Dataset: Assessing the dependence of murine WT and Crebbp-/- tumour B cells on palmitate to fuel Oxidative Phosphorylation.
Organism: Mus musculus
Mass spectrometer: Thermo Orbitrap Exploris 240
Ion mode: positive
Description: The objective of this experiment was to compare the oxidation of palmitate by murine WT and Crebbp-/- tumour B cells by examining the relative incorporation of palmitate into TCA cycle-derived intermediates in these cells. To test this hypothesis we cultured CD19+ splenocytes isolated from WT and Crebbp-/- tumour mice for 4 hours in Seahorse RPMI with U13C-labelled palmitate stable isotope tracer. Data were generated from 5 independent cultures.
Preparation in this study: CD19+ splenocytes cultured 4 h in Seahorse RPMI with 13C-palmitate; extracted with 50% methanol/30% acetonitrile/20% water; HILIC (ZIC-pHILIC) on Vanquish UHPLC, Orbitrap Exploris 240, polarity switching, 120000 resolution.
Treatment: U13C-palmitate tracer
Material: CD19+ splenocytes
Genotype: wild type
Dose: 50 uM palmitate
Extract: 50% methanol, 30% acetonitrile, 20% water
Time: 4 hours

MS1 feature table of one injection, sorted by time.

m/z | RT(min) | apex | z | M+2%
172.097 | 7.91 | 4.7e4 | - | -
223.116 | 7.91 | 4.6e4 | - | -
637.136 | 7.92 | 2.5e5 | 1 | -
106.077 | 7.92 | 2.2e5 | - | -
855.942 | 7.92 | 1.1e5 | - | -
366.131 | 7.92 | 6.5e4 | - | -
581.141 | 7.92 | 6.1e4 | - | -
76.076 | 7.92 | 6.1e4 | - | -
134.058 | 7.92 | 5.5e4 | - | -
151.087 | 7.92 | 5.0e4 | - | -
161.107 | 7.94 | 8.2e5 | - | -
370.052 | 7.94 | 1.9e5 | - | -
855.640 | 7.94 | 7.9e4 | - | -
541.148 | 7.94 | 7.1e4 | - | -
171.017 | 7.94 | 6.2e4 | - | -
419.316 | 7.94 | 5.3e4 | - | -
290.072 | 7.94 | 4.6e4 | - | -
72.081 | 7.94 | 4.5e4 | - | -
152.074 | 7.95 | 8.7e5 | - | -
147.092 | 7.95 | 3.1e5 | - | -
115.123 | 7.95 | 1.1e5 | - | -
212.053 | 7.95 | 7.1e4 | - | -
201.112 | 7.95 | 5.5e4 | - | -
686.099 | 7.97 | 1.6e5 | - | -
181.122 | 7.97 | 4.5e4 | - | -
186.124 | 7.98 | 4.8e5 | - | -
126.022 | 7.98 | 3.4e5 | - | -
88.076 | 7.98 | 3.4e5 | - | -
222.112 | 7.98 | 3.1e5 | - | -
152.047 | 7.98 | 1.8e5 | - | -
258.110 | 7.98 | 1.6e5 | - | -
270.148 | 7.98 | 1.2e5 | - | -
244.191 | 7.98 | 1.0e5 | - | -
206.102 | 7.98 | 8.6e4 | - | -
220.133 | 7.98 | 8.5e4 | - | -
370.186 | 7.98 | 5.2e4 | - | -
169.086 | 7.98 | 4.9e4 | - | -
191.111 | 7.98 | 4.6e4 | - | -
151.131 | 7.98 | 4.5e4 | - | -
106.077 | 8.00 | 8.0e5 | - | -
394.189 | 8.00 | 6.3e4 | - | -
195.138 | 8.00 | 6.0e4 | - | -
251.103 | 8.00 | 5.0e4 | - | -
207.065 | 8.00 | 4.3e4 | - | -
301.143 | 8.02 | 1.5e5 | - | -
332.069 | 8.02 | 1.1e5 | - | -
587.249 | 8.02 | 8.9e4 | - | -
616.178 | 8.02 | 7.0e4 | - | -
600.284 | 8.02 | 5.4e4 | - | -
323.145 | 8.02 | 4.6e4 | - | -
73.791 | 8.02 | 4.5e4 | - | -
309.089 | 8.03 | 1.4e5 | - | -
290.123 | 8.03 | 1.2e5 | - | -
89.051 | 8.03 | 1.2e5 | - | -
332.562 | 8.03 | 1.1e5 | - | -
226.180 | 8.03 | 7.3e4 | - | -
374.037 | 8.03 | 6.4e4 | - | -
261.160 | 8.03 | 5.5e4 | - | -
206.139 | 8.03 | 5.4e4 | - | -
104.074 | 8.03 | 5.0e4 | - | -
230.175 | 8.03 | 4.6e4 | - | -
271.227 | 8.03 | 4.5e4 | - | -
331.071 | 8.03 | 4.4e4 | - | -
557.136 | 8.03 | 4.3e4 | - | -
107.081 | 8.05 | 5.9e5 | - | -
486.281 | 8.05 | 1.5e5 | 1 | -
563.143 | 8.05 | 1.2e5 | - | -
338.342 | 8.05 | 6.5e4 | - | -
148.095 | 8.05 | 5.0e4 | - | -
342.202 | 8.05 | 4.8e4 | - | -
541.161 | 8.06 | 6.8e5 | 1 | 6
352.055 | 8.06 | 2.6e5 | - | -
311.101 | 8.06 | 2.5e5 | - | -
615.175 | 8.06 | 2.2e5 | - | -
637.157 | 8.06 | 2.0e5 | 1 | -
312.105 | 8.06 | 1.9e5 | - | -
108.084 | 8.06 | 1.9e5 | - | -
491.157 | 8.06 | 1.3e5 | - | -
123.055 | 8.06 | 9.9e4 | - | -
318.169 | 8.06 | 8.5e4 | - | -
89.070 | 8.06 | 7.7e4 | - | -
659.139 | 8.06 | 6.8e4 | - | -
105.068 | 8.06 | 6.3e4 | - | -
524.196 | 8.06 | 5.5e4 | - | -
653.123 | 8.06 | 4.6e4 | - | -
77.023 | 8.06 | 4.4e4 | - | -
202.107 | 8.06 | 4.4e4 | - | -
95.061 | 8.08 | 7.8e5 | - | -
313.108 | 8.08 | 3.8e5 | - | -
346.047 | 8.08 | 2.3e5 | - | -
306.075 | 8.08 | 1.7e5 | - | -
856.041 | 8.08 | 9.8e4 | - | -
323.102 | 8.08 | 7.2e4 | - | -
199.133 | 8.08 | 5.0e4 | - | -
386.069 | 8.08 | 4.8e4 | - | -
506.205 | 8.08 | 4.4e4 | - | -
345.084 | 8.09 | 9.0e4 | - | -
179.049 | 8.09 | 8.5e4 | - | -
308.103 | 8.09 | 8.0e4 | - | -
265.118 | 8.09 | 4.7e4 | - | -
